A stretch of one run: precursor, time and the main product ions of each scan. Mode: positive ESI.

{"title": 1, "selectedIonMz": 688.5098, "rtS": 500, "peak_list": [[102.0660,35],[109.0731,20],[114.0898,19],[124.0795,52],[133.0848,99],[134.0955,20],[142.0856,32],[146.0931,28],[153.1010,17],[154.0854,14],[173.1160,12],[177.1115,20],[190.1189,16],[191.1266,12],[211.1448,12],[213.1597,43],[241.1329,29],[269.1274,26],[326.2057,13],[326.2431,100],[327.2474,18],[487.3297,14]]}

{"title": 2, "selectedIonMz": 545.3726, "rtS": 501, "peak_list": [[102.0653,22],[124.0795,34],[129.0897,16],[131.0874,32],[133.0848,100],[134.0959,16],[142.0847,42],[146.0928,30],[151.0844,19],[168.1046,26],[177.1121,48],[221.1367,23],[281.1850,19],[307.6970,21],[326.2408,32],[364.2404,48],[364.7428,15],[374.2433,15],[444.7813,45],[445.2809,27],[501.3254,29],[545.3693,26]]}

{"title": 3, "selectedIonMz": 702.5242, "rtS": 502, "peak_list": [[102.0652,6],[114.0900,29],[124.0790,6],[133.0848,16],[142.0851,100],[143.0886,8],[153.1014,5],[177.1113,10],[227.1751,19],[244.1326,7],[255.1705,30],[256.1729,6],[281.1850,5],[340.2587,50],[341.2624,14],[501.3436,26],[502.3470,6],[614.4260,5]]}

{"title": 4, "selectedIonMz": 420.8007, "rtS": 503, "peak_list": [[114.0905,9],[142.0852,12],[149.0225,14],[227.1758,5],[340.2584,8],[373.8057,10],[388.3194,24],[388.8197,15],[410.3322,100],[410.8333,47],[411.3359,15]]}

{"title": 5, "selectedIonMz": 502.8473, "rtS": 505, "peak_list": [[102.0658,19],[124.0797,20],[131.0874,18],[131.1161,25],[133.0850,59],[134.0952,52],[142.0854,53],[146.0926,19],[168.1024,20],[177.1122,22],[213.1597,21],[244.1674,23],[281.1859,23],[300.7097,50],[321.7143,37],[357.2518,100],[357.7529,46],[374.2436,60],[402.2570,24],[437.7943,79],[438.2957,40],[458.7976,28]]}

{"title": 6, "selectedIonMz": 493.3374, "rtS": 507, "peak_list": [[114.0898,44],[115.0930,5],[133.0855,5],[134.0951,15],[140.1059,49],[141.1089,4],[142.0852,69],[168.1020,100],[169.1053,10],[182.1179,5],[196.1335,24],[227.1747,10],[244.1324,6],[255.1702,22],[267.1697,7],[281.1856,41],[282.1901,6],[340.2587,15],[374.2432,7],[380.2544,32],[381.2582,6],[493.3376,27]]}

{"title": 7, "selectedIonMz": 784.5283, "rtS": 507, "peak_list": [[140.1061,6],[168.1018,35],[196.1332,10],[239.1744,5],[267.1700,13],[281.1861,10],[380.2542,100],[381.2573,21],[394.2685,4],[493.3381,62],[494.3407,16],[654.4219,7]]}

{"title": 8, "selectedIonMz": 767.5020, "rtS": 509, "peak_list": [[102.0660,5],[114.0901,5],[124.0795,5],[133.0842,18],[142.0857,13],[146.0925,5],[153.1010,5],[168.1014,9],[185.1658,5],[196.1329,17],[213.1598,13],[267.1704,6],[326.2440,100],[327.2478,20],[380.2544,25],[381.2563,6],[439.3269,45],[440.3291,14],[493.3382,8],[552.4142,8],[764.5630,17],[765.5693,8]]}

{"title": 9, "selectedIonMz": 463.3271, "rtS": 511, "peak_list": [[114.0899,21],[133.0845,7],[134.0952,22],[142.0851,51],[143.0885,7],[185.1652,17],[213.1599,34],[220.1677,15],[227.1749,9],[244.1330,13],[276.7094,53],[277.2108,17],[326.2432,100],[327.2469,19],[333.2497,10],[338.2437,8],[340.2603,7],[357.2519,11],[382.7840,41],[383.2871,14],[439.3282,26],[463.3272,55]]}

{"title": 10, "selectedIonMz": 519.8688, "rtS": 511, "peak_list": [[109.0746,9],[114.0899,16],[124.0796,13],[133.0850,20],[134.0944,15],[142.0854,44],[153.0999,7],[168.1046,7],[177.1121,11],[185.1653,14],[196.1337,7],[213.1600,24],[227.1755,11],[244.1322,7],[274.1897,27],[276.7109,8],[326.2426,100],[327.2471,20],[340.2599,14],[375.7798,11],[439.3284,21],[519.8704,18]]}

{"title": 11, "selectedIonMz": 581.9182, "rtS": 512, "peak_list": [[102.0655,5],[124.0795,4],[133.0847,14],[142.0850,12],[146.0924,6],[151.0854,100],[152.0888,9],[168.1033,6],[177.1118,7],[213.1600,7],[326.2434,48],[327.2472,9],[380.2529,7],[439.3282,15],[552.4114,13]]}

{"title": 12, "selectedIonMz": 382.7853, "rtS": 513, "peak_list": [[98.0686,25],[99.0805,24],[128.1059,87],[129.1016,25],[132.1019,34],[140.1058,55],[141.1116,74],[142.0873,40],[168.1014,100],[169.1037,27],[171.1129,25],[196.1297,28],[244.1673,27],[245.1257,27],[254.1974,44],[281.1844,30],[295.2751,32],[323.2691,25],[326.2426,64],[327.2460,40],[349.2765,36],[356.0081,25]]}

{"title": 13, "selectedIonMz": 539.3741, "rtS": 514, "peak_list": [[102.0657,23],[109.0735,19],[114.0895,16],[124.0792,19],[131.0871,15],[133.0845,56],[140.1055,17],[142.0852,59],[146.0936,14],[151.0860,20],[168.1019,52],[177.1119,27],[213.1595,23],[227.1753,16],[281.1863,100],[282.1889,18],[326.2431,53],[327.2480,14],[340.2593,17],[380.2567,15],[394.2695,18],[439.3275,35]]}

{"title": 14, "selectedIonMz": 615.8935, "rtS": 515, "peak_list": [[101.0575,11],[102.0655,24],[103.0736,12],[109.0736,13],[124.0790,31],[129.0900,12],[131.0868,25],[133.0841,74],[146.0927,28],[147.1002,16],[153.1002,20],[168.1068,13],[169.0967,11],[175.1145,11],[177.1120,56],[191.1271,12],[221.1373,16],[235.1532,9],[268.1637,10],[326.2440,18],[494.3312,9],[615.8948,100]]}

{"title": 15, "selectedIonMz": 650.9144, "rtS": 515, "peak_list": [[124.0789,20],[131.0870,28],[133.0847,99],[146.0929,20],[147.1007,17],[153.1014,21],[168.1033,34],[175.1148,20],[177.1122,46],[191.1273,16],[215.1386,16],[239.1385,63],[282.1793,16],[286.1762,49],[310.2122,33],[338.2069,100],[339.2103,17],[357.2129,27],[451.2906,67],[452.2927,24],[456.2825,15],[564.3742,25]]}

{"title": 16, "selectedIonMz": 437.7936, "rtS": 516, "peak_list": [[100.1107,43],[114.0903,40],[134.0948,84],[140.1048,20],[142.0847,100],[168.1018,37],[185.0781,24],[196.1337,25],[205.0989,26],[234.1821,24],[241.1892,23],[244.1684,29],[251.1724,30],[275.1752,23],[290.7257,40],[300.7065,30],[357.2527,45],[403.3406,30],[425.3551,80],[425.8583,54],[428.8667,26],[429.3599,36]]}

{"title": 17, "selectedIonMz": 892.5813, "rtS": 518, "peak_list": [[133.0844,8],[134.0951,8],[142.0853,12],[196.1314,22],[233.1645,16],[239.1392,9],[261.1593,19],[281.1860,6],[310.2123,10],[338.2063,25],[339.2108,5],[374.2430,100],[375.2444,13],[376.2535,11],[451.2906,16],[452.2970,7],[487.3279,46],[488.3287,12],[489.3300,6],[600.4130,24],[601.4150,13],[806.5122,8]]}

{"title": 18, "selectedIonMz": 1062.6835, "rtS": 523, "peak_list": [[142.0856,7],[196.1310,17],[197.1265,9],[213.1606,10],[281.1852,6],[310.2149,7],[326.2434,100],[327.2456,21],[328.2503,5],[338.1971,4],[340.2576,8],[428.2141,10],[439.3266,27],[439.3754,5],[440.3324,19],[453.3421,6],[552.4054,13],[620.3936,5],[665.5001,7],[905.5788,6],[906.5764,4],[1062.6743,8]]}

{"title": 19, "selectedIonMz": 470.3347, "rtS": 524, "peak_list": [[102.0654,14],[114.0890,28],[133.0855,28],[134.0940,23],[142.0849,100],[151.0827,14],[168.1035,20],[196.1342,23],[213.1600,42],[220.1655,20],[227.1742,24],[276.7093,30],[326.2433,71],[333.2499,38],[333.7552,17],[340.2599,34],[364.2610,17],[389.7938,41],[390.2964,20],[439.3261,25],[453.3411,16],[470.3315,25]]}

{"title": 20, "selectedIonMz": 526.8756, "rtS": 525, "peak_list": [[101.0573,20],[102.0667,18],[103.0736,27],[109.0734,46],[114.0899,54],[119.0845,48],[124.0787,49],[131.0869,45],[133.0847,100],[134.0954,54],[142.0854,70],[147.1008,22],[153.0999,29],[168.1028,17],[177.1120,42],[182.1216,19],[185.1654,24],[196.1324,28],[213.1593,22],[326.2447,83],[382.7873,23],[439.3257,25]]}

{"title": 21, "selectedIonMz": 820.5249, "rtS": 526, "peak_list": [[124.0796,1],[129.0894,1],[133.0851,3],[138.0952,1],[142.0839,1],[146.0915,1],[147.1004,1],[154.0845,1],[168.1031,1],[175.1153,1],[177.1119,1],[191.1279,1],[196.1326,1],[281.1828,1],[326.2439,1],[334.2126,1],[394.2731,1],[418.7475,2],[419.2517,1],[437.1930,1],[540.3506,1],[820.5298,100]]}

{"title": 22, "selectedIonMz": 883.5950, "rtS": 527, "peak_list": [[119.0843,5],[133.0838,9],[168.1021,28],[169.1048,5],[196.1337,5],[267.1704,12],[281.1865,16],[326.2415,5],[380.2535,100],[381.2566,20],[394.2684,7],[479.3229,6],[493.3377,23],[494.3438,6],[592.4073,31],[593.4084,11]]}

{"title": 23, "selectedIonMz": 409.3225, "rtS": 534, "peak_list": [[95.0839,56],[109.0992,19],[114.0887,22],[119.0838,80],[134.0947,31],[139.0876,12],[142.0850,16],[149.1056,43],[154.0852,16],[177.1013,100],[178.1060,18],[205.0969,97],[213.1631,12],[222.1195,20],[252.1887,12],[290.1832,13],[382.8008,15],[391.7967,20],[392.3120,13],[400.3177,13],[400.8187,21],[407.2244,16]]}

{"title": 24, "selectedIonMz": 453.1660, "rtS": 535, "peak_list": [[114.0899,26],[119.0869,13],[121.0826,13],[122.0592,18],[134.0948,14],[140.1043,46],[141.1118,14],[142.0840,53],[154.0857,100],[168.1039,28],[196.1309,29],[200.1390,30],[213.0739,13],[213.1588,40],[244.1314,35],[281.1837,22],[306.1476,16],[326.2418,41],[393.9293,16],[403.3153,13],[448.3014,13],[453.1687,62]]}

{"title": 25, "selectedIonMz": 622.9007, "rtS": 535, "peak_list": [[102.0661,35],[103.0733,22],[109.0737,32],[124.0792,33],[129.0897,24],[131.0873,22],[133.0843,100],[136.0752,21],[142.0853,22],[147.0998,18],[153.1014,18],[177.1125,35],[185.1644,17],[213.1597,42],[227.1756,23],[249.1603,29],[277.1545,40],[326.2444,43],[390.2383,28],[489.3066,20],[602.3901,38],[603.3947,20]]}

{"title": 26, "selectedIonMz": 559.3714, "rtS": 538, "peak_list": [[102.0660,18],[103.0735,19],[109.0735,27],[114.0897,16],[124.0795,29],[129.0891,15],[131.0878,31],[133.0846,100],[141.1120,25],[142.0852,35],[146.0928,27],[147.1007,21],[153.1007,27],[168.1048,28],[177.1115,40],[191.1283,19],[213.1594,30],[274.1900,15],[281.1858,19],[326.2435,59],[327.2463,15],[439.3259,15]]}

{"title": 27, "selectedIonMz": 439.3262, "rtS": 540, "peak_list": [[114.0890,11],[122.0584,25],[134.0953,5],[142.0854,9],[154.0856,78],[155.0869,9],[156.0897,4],[165.0697,4],[168.1016,10],[281.1863,7],[326.2409,5],[437.1943,100],[437.3231,16],[439.3261,6]]}

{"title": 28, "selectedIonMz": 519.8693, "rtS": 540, "peak_list": [[102.0660,26],[109.0730,35],[114.0895,72],[124.0802,34],[131.0872,25],[133.0847,83],[134.0933,34],[142.0853,100],[146.0941,15],[147.0991,16],[177.1118,32],[185.1644,28],[213.1617,24],[229.1579,14],[244.1330,27],[255.1712,14],[266.1303,16],[295.2012,14],[326.2438,90],[327.2490,15],[437.1974,16],[439.3254,22]]}

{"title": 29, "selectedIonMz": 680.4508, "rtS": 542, "peak_list": [[101.0580,17],[102.0650,28],[103.0727,17],[116.0818,13],[124.0788,47],[129.0896,18],[131.0882,19],[133.0844,100],[142.0843,26],[146.0927,31],[147.1011,21],[153.1001,29],[168.1059,19],[177.1121,37],[185.1658,16],[197.1268,16],[213.1601,29],[239.1393,21],[284.1956,31],[326.2424,34],[383.2669,18],[680.4538,28]]}

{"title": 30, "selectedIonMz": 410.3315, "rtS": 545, "peak_list": [[95.0836,15],[109.0995,11],[114.0893,8],[119.0841,100],[124.0742,21],[134.0964,32],[135.0791,9],[139.0842,10],[142.0846,12],[150.1296,11],[151.0856,14],[151.1206,9],[165.0660,15],[165.1004,9],[183.1134,13],[190.0329,12],[205.0958,8],[207.1127,10],[213.1599,9],[225.1228,41],[326.2448,26],[400.3160,8]]}

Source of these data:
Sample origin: Xenorhabdus
MS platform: impact
Preparation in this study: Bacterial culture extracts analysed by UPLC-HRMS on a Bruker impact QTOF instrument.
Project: Xenorhabdus Photorhabdus GoetheUni
Accession: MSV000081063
